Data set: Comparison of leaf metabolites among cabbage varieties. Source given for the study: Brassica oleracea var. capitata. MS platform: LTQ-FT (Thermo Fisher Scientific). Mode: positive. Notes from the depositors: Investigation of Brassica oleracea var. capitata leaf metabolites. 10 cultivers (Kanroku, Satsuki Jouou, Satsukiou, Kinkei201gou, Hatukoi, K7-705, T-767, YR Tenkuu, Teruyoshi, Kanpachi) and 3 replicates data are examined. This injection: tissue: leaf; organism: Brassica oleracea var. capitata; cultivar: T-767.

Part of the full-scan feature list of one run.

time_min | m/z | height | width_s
52.38 | 727.303 | 1.2e4 | 79
52.38 | 1101.767 | 8.4e3 | 20
52.41 | 667.606 | 1.4e4 | 18
52.41 | 998.289 | 1.3e4 | 40
52.41 | 1139.736 | 8.7e3 | 17
52.41 | 1141.581 | 6.2e3 | 12
52.44 | 1123.824 | 7.1e3 | 28
52.46 | 308.000 | 3.6e4 | 11
52.46 | 1231.748 | 1.7e4 | 49
52.46 | 1126.622 | 8.8e3 | 28
52.49 | 864.655 | 3.3e4 | 84
52.49 | 391.284 | 2.2e4 | 11
52.49 | 1371.383 | 2.0e4 | 13
52.49 | 1035.428 | 2.0e4 | 33
52.49 | 311.994 | 1.1e4 | 7
52.49 | 612.289 | 9.7e3 | 31
52.49 | 1382.400 | 9.5e3 | 28
52.49 | 728.384 | 7.2e3 | 15
52.52 | 783.465 | 1.2e4 | 8
52.52 | 704.210 | 1.1e4 | 30
52.55 | 842.653 | 2.4e4 | 60
52.55 | 1384.399 | 1.3e4 | 13
52.55 | 1124.830 | 9.2e3 | 13
52.55 | 1102.638 | 9.1e3 | 14
52.57 | 843.656 | 2.7e4 | 6
52.57 | 469.354 | 2.5e4 | 122
52.57 | 359.750 | 1.9e4 | 23
52.57 | 223.652 | 1.2e4 | 21
52.57 | 1125.544 | 8.6e3 | 10
52.57 | 381.026 | 7.8e3 | 18
52.60 | 1450.947 | 1.5e4 | 56
52.63 | 382.029 | 2.7e4 | 10
52.63 | 843.628 | 1.5e4 | 58
52.63 | 556.173 | 1.1e4 | 30
52.63 | 1133.747 | 9.3e3 | 28
52.65 | 629.274 | 3.3e4 | 24
52.65 | 309.998 | 2.9e4 | 19
52.65 | 266.232 | 2.0e4 | 14
52.65 | 377.047 | 1.6e4 | 31
52.65 | 842.695 | 1.3e4 | 37
52.65 | 1148.324 | 9.4e3 | 14
52.68 | 610.297 | 1.4e4 | 48
52.68 | 810.939 | 9.1e3 | 21
52.71 | 842.626 | 2.4e4 | 68
52.71 | 1124.795 | 1.1e4 | 51
52.71 | 724.333 | 8.3e3 | 18
52.73 | 615.498 | 4.0e4 | 29
52.73 | 607.249 | 3.4e4 | 19
52.73 | 1132.739 | 1.5e4 | 89
52.73 | 815.508 | 1.5e4 | 21
52.73 | 1214.578 | 1.4e4 | 13
52.73 | 541.282 | 1.3e4 | 16
52.73 | 607.326 | 1.1e4 | 11
52.73 | 1220.343 | 1.1e4 | 14
52.76 | 235.165 | 3.1e4 | 10
52.76 | 655.276 | 2.5e4 | 21
52.76 | 1198.686 | 1.4e4 | 13
52.76 | 606.283 | 1.3e4 | 16
52.76 | 780.554 | 8.4e3 | 18
52.79 | 1215.566 | 3.3e4 | 21
52.81 | 794.537 | 1.7e4 | 27
52.81 | 794.561 | 1.6e4 | 14
52.81 | 223.653 | 1.1e4 | 14
52.81 | 742.355 | 1.0e4 | 32
52.81 | 1124.508 | 8.3e3 | 40
52.84 | 1124.756 | 3.5e4 | 313
52.84 | 727.348 | 2.5e4 | 13
52.84 | 1199.190 | 1.5e4 | 29
52.84 | 1213.579 | 1.5e4 | 14
52.84 | 1333.654 | 1.1e4 | 13
52.84 | 1029.517 | 1.1e4 | 29
52.84 | 1309.383 | 1.0e4 | 11
52.84 | 997.574 | 9.8e3 | 11
52.86 | 309.997 | 2.6e4 | 13
52.86 | 616.502 | 2.4e4 | 30
52.86 | 1385.825 | 2.2e4 | 29
52.86 | 1101.633 | 1.2e4 | 21
52.86 | 998.290 | 1.2e4 | 19
52.86 | 777.234 | 1.1e4 | 19
52.89 | 382.029 | 3.4e4 | 45
52.89 | 378.018 | 1.4e4 | 24
52.92 | 1028.514 | 1.5e4 | 29
52.92 | 236.179 | 1.4e4 | 19
52.92 | 799.491 | 6.6e3 | 18
52.94 | 818.413 | 1.6e4 | 13
52.94 | 266.232 | 1.4e4 | 18
52.94 | 1119.653 | 1.2e4 | 75
52.94 | 880.630 | 1.1e4 | 10
52.97 | 800.537 | 2.5e4 | 27
52.97 | 1124.794 | 1.0e4 | 8
52.97 | 1118.765 | 9.0e3 | 29
53.00 | 309.997 | 2.5e4 | 6
53.00 | 894.632 | 8.7e3 | 13
53.00 | 1139.728 | 8.0e3 | 34
53.02 | 235.185 | 1.2e4 | 38
53.02 | 311.994 | 9.4e3 | 40
53.05 | 1122.644 | 1.3e4 | 38
53.05 | 1221.345 | 1.0e4 | 11
53.08 | 1451.953 | 1.5e4 | 26
53.08 | 378.018 | 1.3e4 | 6
